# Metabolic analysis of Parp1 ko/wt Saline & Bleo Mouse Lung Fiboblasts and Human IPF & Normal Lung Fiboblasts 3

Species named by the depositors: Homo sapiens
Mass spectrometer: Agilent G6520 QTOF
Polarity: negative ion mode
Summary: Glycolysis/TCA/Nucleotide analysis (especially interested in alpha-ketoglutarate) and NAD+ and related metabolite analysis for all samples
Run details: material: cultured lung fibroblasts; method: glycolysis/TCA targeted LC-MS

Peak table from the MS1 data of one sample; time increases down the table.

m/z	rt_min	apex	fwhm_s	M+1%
181.003	2.50	5.5e2	9	-
263.058	2.50	5.5e2	7	-
423.142	2.50	4.9e2	7	-
367.224	2.52	7.5e2	16	-
414.105	2.52	5.9e2	12	-
960.965	2.52	5.1e2	21	-
94.923	2.52	5.1e2	12	-
271.154	2.54	7.5e2	6	-
167.144	2.54	5.7e2	11	-
305.245	2.55	9.6e2	9	-
487.302	2.55	5.8e2	7	-
1008.997	2.55	5.1e2	16	-
152.933	2.57	7.0e2	34	-
135.891	2.57	6.8e2	8	-
199.169	2.59	8.1e2	20	-
283.081	2.60	1.2e3	15	-
227.106	2.60	5.1e2	7	-
1036.064	2.60	5.0e2	15	-
136.891	2.62	1.1e3	25	-
194.906	2.62	9.1e2	21	-
410.091	2.64	7.7e2	16	-
435.081	2.64	6.7e2	7	-
376.132	2.64	6.5e2	8	-
116.073	2.64	6.4e2	26	-
158.124	2.64	5.0e2	21	-
210.930	2.65	9.6e2	37	-
373.109	2.65	8.2e2	10	-
177.038	2.65	5.8e2	12	-
262.061	2.65	5.2e2	35	-
249.977	2.67	5.7e2	11	-
271.021	2.67	5.2e2	9	-
180.999	2.68	4.8e2	13	-
332.918	2.70	5.2e2	23	-
256.089	2.73	7.1e2	13	-
232.922	2.73	6.6e2	16	-
174.989	2.75	6.4e2	9	-
213.018	2.75	6.1e2	8	-
121.032	2.77	1.3e3	86	-
457.109	2.77	6.5e2	17	-
347.008	2.77	6.2e2	25	-
414.110	2.77	5.6e2	11	-
299.007	2.78	6.9e2	15	-
330.917	2.80	8.5e2	23	-
414.104	2.80	8.3e2	26	-
312.908	2.80	6.9e2	24	-
489.135	2.82	9.6e2	31	-
340.991	2.83	5.5e2	30	-
435.144	2.85	6.4e2	11	-
177.042	2.88	6.5e2	5	-
242.217	2.90	4.8e2	19	-
197.059	2.92	7.6e2	9	-
305.080	2.92	7.2e2	13	-
251.079	2.92	5.4e2	19	-
960.975	2.92	5.2e2	32	-
263.053	2.93	7.3e2	10	-
185.153	2.93	5.5e2	11	-
380.981	2.93	5.3e2	13	-
223.021	2.98	8.6e2	8	-
210.070	2.98	8.2e2	12	-
151.050	2.98	7.9e2	35	-
177.039	2.98	6.7e2	4	-
149.042	2.98	6.3e2	16	-
305.247	3.00	1.0e3	11	-
1176.235	3.00	9.8e2	65	-
481.960	3.00	8.9e2	12	-
242.175	3.00	7.6e2	7	-
593.977	3.00	7.3e2	25	-
858.972	3.00	7.2e2	14	-
130.087	3.00	6.5e2	8	-
388.823	3.00	5.1e2	10	-
1090.034	3.00	5.0e2	20	-
299.003	3.02	8.3e2	14	-
191.057	3.02	7.2e2	6	-
469.950	3.02	5.1e2	20	-
130.993	3.02	4.9e2	30	-
426.129	3.03	6.4e2	8	-
183.005	3.05	7.5e2	50	-
269.246	3.05	6.9e2	17	-
179.053	3.05	5.6e2	24	-
417.071	3.07	8.1e2	27	-
138.018	3.07	6.0e2	19	-
174.987	3.07	5.2e2	9	-
709.932	3.08	5.3e2	13	-
191.053	3.10	7.7e2	5	-
413.233	3.10	5.6e2	6	-
984.991	3.10	5.3e2	7	-
142.021	3.10	4.8e2	11	-
136.933	3.12	5.6e2	8	-
263.048	3.13	6.1e2	14	-
279.231	3.13	4.8e2	9	-
199.169	3.15	7.3e2	41	-
383.220	3.17	1.1e3	14	-
305.018	3.17	9.3e2	40	-
299.006	3.17	6.9e2	6	-
249.973	3.17	6.6e2	42	-
194.906	3.17	5.2e2	13	-
312.042	3.18	1.0e3	58	-
796.016	3.18	7.4e2	11	-
709.943	3.18	6.6e2	22	-
866.995	3.18	5.5e2	15	-
